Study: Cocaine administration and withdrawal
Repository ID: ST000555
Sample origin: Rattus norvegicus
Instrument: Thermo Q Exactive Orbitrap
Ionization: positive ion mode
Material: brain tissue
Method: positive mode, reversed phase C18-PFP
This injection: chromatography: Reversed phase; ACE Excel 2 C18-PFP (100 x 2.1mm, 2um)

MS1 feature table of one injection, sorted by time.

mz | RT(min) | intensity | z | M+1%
916.3 | 3.82 | 3.1e4 | - | -
879.7 | 3.82 | 2.6e4 | - | -
94.5 | 3.82 | 2.6e4 | - | -
333.2 | 3.82 | 8.5e4 | - | -
189.0 | 3.82 | 4.0e4 | - | -
157.2 | 3.83 | 4.5e4 | - | -
725.2 | 3.83 | 4.1e4 | - | -
985.3 | 3.83 | 3.1e4 | - | -
334.2 | 3.84 | 8.9e4 | - | -
352.2 | 3.84 | 8.8e4 | 1 | 25
947.2 | 3.84 | 3.6e4 | - | -
724.9 | 3.84 | 3.3e4 | - | -
601.8 | 3.85 | 1.1e5 | - | -
401.1 | 3.85 | 8.6e4 | - | -
619.7 | 3.85 | 8.5e4 | - | -
628.3 | 3.85 | 6.9e4 | - | -
325.2 | 3.85 | 6.6e4 | 1 | 34
410.1 | 3.85 | 6.1e4 | - | -
412.2 | 3.85 | 5.3e4 | - | -
921.2 | 3.85 | 5.0e4 | - | -
482.4 | 3.85 | 4.9e4 | - | -
629.1 | 3.85 | 4.7e4 | 1 | 42
621.8 | 3.85 | 4.5e4 | - | -
927.1 | 3.85 | 4.0e4 | - | -
634.6 | 3.85 | 3.9e4 | 1 | 54
799.5 | 3.85 | 3.7e4 | - | -
387.2 | 3.85 | 3.5e4 | - | -
632.0 | 3.85 | 3.5e4 | 1 | 53
924.7 | 3.85 | 3.5e4 | 1 | 77
657.2 | 3.85 | 3.4e4 | - | -
405.1 | 3.85 | 3.4e4 | - | -
656.2 | 3.85 | 3.3e4 | - | -
411.1 | 3.85 | 3.3e4 | - | -
622.7 | 3.85 | 3.1e4 | - | -
484.6 | 3.85 | 2.8e4 | - | -
548.5 | 3.85 | 2.8e4 | 1 | 36
658.2 | 3.85 | 2.7e4 | - | -
481.0 | 3.85 | 1.0e5 | - | -
626.1 | 3.85 | 9.6e4 | 1 | 63
625.0 | 3.85 | 8.5e4 | - | -
